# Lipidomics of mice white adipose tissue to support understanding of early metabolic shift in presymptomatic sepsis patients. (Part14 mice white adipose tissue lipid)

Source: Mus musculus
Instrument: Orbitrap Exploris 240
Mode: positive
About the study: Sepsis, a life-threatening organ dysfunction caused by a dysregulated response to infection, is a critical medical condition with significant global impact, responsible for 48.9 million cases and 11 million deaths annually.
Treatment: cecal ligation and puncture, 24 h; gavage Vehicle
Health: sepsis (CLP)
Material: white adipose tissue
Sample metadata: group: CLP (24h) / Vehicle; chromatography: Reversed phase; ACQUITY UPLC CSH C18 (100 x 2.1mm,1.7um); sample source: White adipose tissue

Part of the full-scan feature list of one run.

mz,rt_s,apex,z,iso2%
694.598,874,1.6e6,-,-
1322.322,874,1.5e6,-,-
730.598,874,1.1e6,-,-
827.616,874,7.2e5,1,-
840.708,874,3.5e6,1,-
826.692,874,1.9e6,1,-
746.666,874,1.3e6,1,-
805.574,874,1.1e6,1,-
973.744,874,8.5e5,1,-
995.725,874,8.2e5,1,-
783.646,875,2.6e6,-,-
624.629,875,2.1e6,1,-
864.707,875,1.6e6,1,-
807.647,875,1.6e6,-,-
890.318,875,1.2e6,1,67
645.544,875,8.7e5,-,-
1244.436,876,5.6e6,-,-
834.753,876,3.0e6,1,30
1230.403,876,1.7e6,1,75
836.676,876,1.4e6,1,-
680.655,876,1.4e6,1,-
1217.402,876,1.4e6,1,59
820.740,876,1.3e6,1,-
1216.401,876,1.0e6,-,-
807.725,876,1.0e6,-,-
1229.399,876,9.4e5,-,-
799.620,876,7.7e5,1,-
696.649,876,7.4e5,1,-
1262.367,877,1.9e6,1,85
740.620,877,1.8e6,1,-
1204.314,877,1.6e6,-,-
1260.377,877,1.2e6,1,-
570.524,877,1.1e6,1,-
662.645,877,9.9e5,-,-
692.656,878,6.5e6,1,28
1206.304,878,3.2e6,1,67
674.644,878,2.7e6,1,-
1205.314,878,2.4e6,-,-
722.666,878,2.2e6,1,-
668.654,878,2.0e6,1,-
714.637,878,1.8e6,1,-
640.588,878,1.7e6,1,-
828.708,878,7.0e6,1,-
671.559,878,2.1e6,1,-
752.675,878,1.6e6,1,-
503.482,878,1.0e6,-,-
832.739,879,5.7e6,1,-
781.631,879,3.0e6,1,-
666.640,880,5.4e6,1,-
636.629,880,3.8e6,1,9
648.629,880,3.2e6,1,-
810.660,880,2.9e6,1,-
618.618,880,1.3e6,1,-
603.571,880,1.1e6,1,-
520.509,880,1.1e6,1,-
676.658,880,9.5e5,1,-
1498.464,880,6.0e6,1,-
720.614,880,2.6e6,1,-
688.622,880,2.5e6,1,-
1484.436,880,2.4e6,1,-
1470.429,880,1.8e6,1,-
1464.331,880,1.4e6,1,93
658.611,880,1.1e6,1,-
1463.330,880,8.5e5,-,-
1444.164,880,7.9e5,-,-
1443.638,880,7.1e5,1,-
858.754,881,6.3e6,1,26
846.695,881,4.7e6,1,12
807.647,881,3.8e6,1,18
845.740,881,1.3e6,-,-
1483.428,881,1.0e6,-,-
823.622,881,9.4e5,1,-
662.624,882,4.1e6,1,14
695.560,882,9.5e5,1,-
650.609,882,9.3e5,1,-
1418.277,882,8.7e5,1,-
692.619,882,6.6e6,1,-
697.575,882,3.1e6,1,-
728.621,882,8.6e5,1,-
706.671,882,7.8e5,1,-
748.682,883,2.1e6,1,-
817.632,883,3.4e6,1,19
740.677,883,9.7e5,1,-
1145.348,884,4.3e6,1,62
868.739,884,3.6e6,1,23
1144.347,884,3.5e6,-,-
683.559,884,2.5e6,1,-
734.666,884,2.0e6,1,-
833.606,884,1.6e6,1,27
699.532,884,8.2e5,1,-
743.559,885,6.1e6,1,17
1008.364,885,1.9e6,-,-
720.650,885,1.8e6,1,-
1009.364,885,2.2e6,1,49
652.588,885,1.3e6,1,-
341.305,885,1.3e6,1,-
1352.154,885,1.1e6,1,-
625.577,885,7.3e5,-,-
776.673,886,4.8e6,1,-
607.566,886,2.7e6,1,7
1272.128,886,2.6e6,1,31
663.533,886,2.5e6,1,13
794.723,886,1.0e6,1,-
684.650,886,1.0e6,1,-
1378.170,886,8.8e5,1,-
738.659,886,8.3e5,1,-
798.660,887,6.2e6,1,-
790.692,887,5.7e6,1,-
769.575,887,3.7e6,1,30
854.724,887,3.6e6,1,-
803.617,887,1.9e6,1,-
841.711,887,1.3e6,-,-
766.635,887,1.4e6,1,-
846.754,887,1.3e6,1,-
819.590,887,9.8e5,1,-
758.703,887,7.3e5,1,-
872.770,889,1.1e6,1,25
680.655,889,9.7e5,1,-
718.634,889,2.1e6,1,-
1318.455,890,7.0e6,1,-
709.574,890,3.0e6,1,-
1304.423,890,1.4e6,1,98
830.664,890,1.3e6,1,-
654.603,890,9.8e5,1,17
725.549,890,9.1e5,1,-
546.525,890,8.8e5,1,-
529.498,890,8.7e5,1,-
1210.291,890,7.6e5,-,-
1303.420,890,7.3e5,-,-
694.671,890,7.3e5,1,-
716.619,891,4.6e6,1,-
830.722,891,4.5e6,1,-
779.616,891,4.2e6,1,-
795.590,891,1.7e6,1,24
1323.325,891,1.7e6,1,88
1291.422,891,9.8e5,1,58
821.606,891,5.4e6,1,26
842.724,891,5.1e6,1,-
828.707,891,4.4e6,1,-
425.399,891,1.8e6,1,-
760.681,891,1.8e6,1,-
1459.232,891,1.6e6,1,82
463.415,891,8.5e5,-,-
736.682,892,6.9e6,1,13
722.666,892,2.9e6,1,12
701.549,892,1.9e6,1,16
684.614,892,1.6e6,1,-
1458.232,892,1.0e6,-,-
491.446,892,8.5e5,1,-
640.588,892,7.7e5,1,-
980.278,893,2.4e6,1,85
709.649,893,1.2e6,-,-
1278.332,893,8.1e5,1,-
650.645,893,6.9e6,1,12
632.634,893,2.0e6,1,12
826.691,893,1.9e6,-,-
723.733,893,1.7e6,1,13
672.627,894,2.9e6,1,-
936.742,894,2.0e6,1,21
748.682,895,4.2e6,1,-
964.338,895,9.2e5,1,73
721.578,896,6.6e6,1,-
727.564,896,4.3e6,1,17
734.665,896,4.0e6,1,-
451.415,896,2.3e6,1,-
732.616,896,1.8e6,1,-
489.430,896,1.5e6,1,-
689.607,896,7.7e5,-,-
1308.216,897,2.2e6,1,-
1365.279,897,1.5e6,1,80
1364.279,897,1.0e6,-,-
962.757,897,1.0e6,1,27
477.394,897,9.8e5,1,-
747.661,897,8.0e5,-,-
742.635,897,4.8e6,1,-
747.591,897,2.0e6,1,-
757.653,897,8.1e5,-,-
1399.267,897,8.1e5,-,-
710.629,897,7.1e5,-,-
741.600,898,4.1e6,1,-
697.574,898,1.3e6,1,-
792.707,899,3.5e6,1,-
692.619,899,3.0e6,1,-
767.616,899,2.5e6,1,13
818.720,899,2.0e6,1,-
757.576,899,1.5e6,1,18
783.591,899,9.3e5,1,25
836.690,899,8.5e5,1,36
732.650,899,5.8e6,1,-
730.634,899,3.0e6,1,-
737.606,899,2.4e6,1,15
1218.366,899,2.3e6,1,-
666.603,899,2.0e6,1,-
806.667,899,2.0e6,1,-
827.695,899,1.2e6,-,-
988.773,899,1.1e6,1,26
735.590,899,1.0e6,1,-
642.603,899,8.1e5,1,-
842.723,900,3.0e6,1,-
791.617,900,2.7e6,1,-
671.559,900,1.4e6,1,-
788.714,900,1.3e6,1,-
828.706,900,1.2e6,1,-
756.651,900,1.1e6,-,-
850.690,900,1.0e6,1,-
870.755,900,9.2e5,-,-
807.592,900,8.6e5,1,-
647.559,900,7.6e5,1,-
1014.789,901,1.4e6,1,25
768.653,902,2.0e6,1,-
876.707,902,1.3e6,1,26
1082.382,903,1.8e6,1,88
668.619,903,1.7e6,1,-
723.587,903,1.2e6,1,-
673.575,903,1.1e6,1,-
652.660,903,2.3e6,1,11
1400.269,903,9.2e5,1,-
872.770,903,8.5e5,1,-
775.700,903,7.7e5,-,-
814.694,904,4.0e6,1,-
1392.474,904,3.1e6,1,-
840.686,905,5.1e6,1,-
854.702,905,3.7e6,1,-
819.649,905,1.2e6,1,-
871.761,905,7.3e5,-,-
868.717,905,6.5e6,1,13
833.584,905,2.4e6,1,12
832.681,905,1.4e6,1,-
694.635,906,5.1e6,1,18
750.698,906,2.3e6,1,16
722.661,906,1.2e6,1,-
715.564,906,7.4e5,1,-
690.618,907,4.7e6,1,-
748.645,907,1.3e6,1,-
724.681,907,9.5e5,1,14
773.610,907,7.6e5,-,-
741.579,908,9.0e5,1,17
720.650,909,5.3e6,1,-
782.667,909,4.2e6,1,-
725.606,909,3.1e6,1,13
776.713,909,2.7e6,1,-
787.621,909,2.3e6,1,20
803.595,909,1.1e6,1,-
824.713,909,7.8e5,1,-
834.697,910,2.5e6,1,-
839.654,910,1.2e6,1,18
838.730,910,8.0e5,1,-
890.760,910,7.9e5,1,-
1054.297,910,1.5e6,1,91
771.590,911,6.9e6,1,17
706.635,912,5.7e6,1,-
727.564,912,8.0e5,1,-
716.671,912,6.8e6,1,16
832.739,912,3.2e6,1,26
711.590,912,2.9e6,1,-
781.632,912,2.8e6,1,12
774.695,912,2.1e6,-,-
818.723,912,1.9e6,1,-
804.704,912,1.8e6,-,-
797.606,912,1.2e6,1,-
1292.385,912,1.1e6,1,-
858.754,912,1.1e6,1,25
852.704,912,7.6e5,1,-
802.690,913,2.7e6,1,-
794.666,913,1.1e6,1,-
799.621,913,7.5e5,1,-
682.635,913,7.2e5,-,-
1467.007,913,7.0e5,1,38
808.683,915,6.9e6,1,-
813.637,915,3.5e6,1,-
829.611,915,1.8e6,1,-
836.712,915,1.3e6,1,-
850.729,915,1.2e6,1,-
864.746,915,1.0e6,1,-
826.671,915,1.9e6,1,-
831.621,915,8.3e5,1,-
828.708,916,3.2e6,1,-
737.606,916,1.9e6,1,-
733.654,916,1.8e6,-,-
833.664,916,1.3e6,1,-
884.772,916,1.1e6,1,27
849.638,916,8.2e5,1,-
744.652,917,2.9e6,1,-
1466.492,917,2.0e6,1,-
749.606,917,1.5e6,1,-
788.714,917,1.1e6,1,-
807.649,917,9.6e5,-,-
753.582,917,7.9e5,1,-
765.581,917,7.9e5,1,-
870.756,917,7.8e5,-,-
800.715,917,9.1e5,1,-
855.726,917,8.5e5,-,-
758.668,918,2.8e6,1,-
964.773,918,1.7e6,1,24
763.622,918,1.2e6,1,-
1156.401,918,1.1e6,1,106
750.697,919,5.1e6,1,14
736.679,919,4.4e6,1,-
729.579,919,3.4e6,1,17
453.430,919,1.4e6,1,-
712.644,919,1.0e6,1,17
491.446,919,9.9e5,1,-
785.607,919,7.0e5,1,-
764.676,919,3.3e6,1,15
810.694,919,2.0e6,1,-
820.738,919,1.9e6,1,18
769.632,919,1.4e6,1,-
668.619,919,7.3e5,1,-
866.761,919,7.2e5,1,-
854.721,920,1.2e6,-,-
776.713,921,3.1e6,1,-
762.696,921,2.5e6,1,-
796.683,921,1.9e6,1,-
801.637,921,1.1e6,1,-
770.667,922,3.8e6,1,-
755.595,922,2.4e6,1,20
775.621,922,2.3e6,1,-
826.728,922,8.8e5,1,-
791.596,923,1.1e6,1,-
812.711,923,1.0e6,1,-
878.720,923,1.2e6,-,-
834.698,924,1.7e6,1,-
839.654,924,9.4e5,1,-
790.691,924,8.9e5,1,-
878.255,925,1.3e6,2,-
1128.316,925,1.0e6,1,-
1367.404,925,8.0e5,1,87
725.606,925,1.4e6,1,-
760.681,926,2.6e6,1,-
720.650,926,2.2e6,1,-
784.682,926,1.9e6,1,-
694.635,926,1.4e6,1,-
670.635,926,9.3e5,1,10
789.638,926,8.7e5,1,-
675.591,926,8.6e5,1,-
723.669,927,2.2e6,-,-
1469.022,927,1.1e6,1,41
816.707,928,7.9e5,1,-
1484.449,928,5.4e6,1,-
822.709,928,3.8e6,1,31
746.666,928,1.6e6,1,-
696.650,928,1.4e6,1,14
701.605,929,1.2e6,1,10
751.622,930,8.1e5,1,-
827.654,930,7.9e5,1,-
841.668,930,1.1e6,1,-
722.666,931,4.4e6,-,-
727.621,931,3.4e6,1,12
778.729,931,2.9e6,1,16
836.713,931,1.6e6,1,-
764.713,931,1.2e6,1,-
743.595,931,1.0e6,1,17
752.713,931,7.7e5,1,16
724.675,931,7.0e5,1,-
1230.421,932,7.1e5,1,-
753.637,932,1.2e6,1,15
804.745,932,1.1e6,-,-
810.698,933,6.8e6,1,21
815.653,933,4.2e6,1,18
831.627,933,2.2e6,1,21
748.681,933,2.0e6,1,-
852.745,933,1.7e6,1,-
866.760,933,1.5e6,1,23
854.719,933,1.0e6,1,-
838.727,934,1.5e6,1,-
915.265,934,1.9e6,2,-
778.691,935,5.2e6,1,14
834.754,935,2.4e6,1,16
783.648,935,2.4e6,1,14
820.739,935,1.2e6,1,21
799.622,935,1.1e6,1,-
804.706,936,4.1e6,1,-
848.714,936,1.5e6,1,-
832.735,936,9.6e5,1,-
853.669,936,7.4e5,1,-
734.666,936,5.7e6,1,-
739.621,936,3.7e6,1,-
809.663,936,1.7e6,1,-
860.770,936,1.6e6,1,19
755.596,936,1.1e6,1,-
1419.006,936,1.0e6,1,52
846.755,936,1.0e6,1,-
760.682,937,4.1e6,1,-
765.637,937,2.2e6,1,-
816.745,937,1.3e6,1,-
367.336,937,1.2e6,1,-
802.729,937,1.1e6,1,-
1232.033,937,9.2e5,1,44
781.613,937,7.3e5,1,-
627.512,937,7.2e5,1,-
1445.022,938,1.5e6,1,50
830.720,938,1.4e6,1,-
856.736,939,1.5e6,1,-
1202.333,939,7.5e5,1,-
912.802,939,7.4e5,1,22
812.713,940,3.0e6,1,-
1471.037,940,1.6e6,1,44
817.668,940,1.6e6,1,17
868.776,940,1.4e6,1,15
854.761,940,9.2e5,1,-
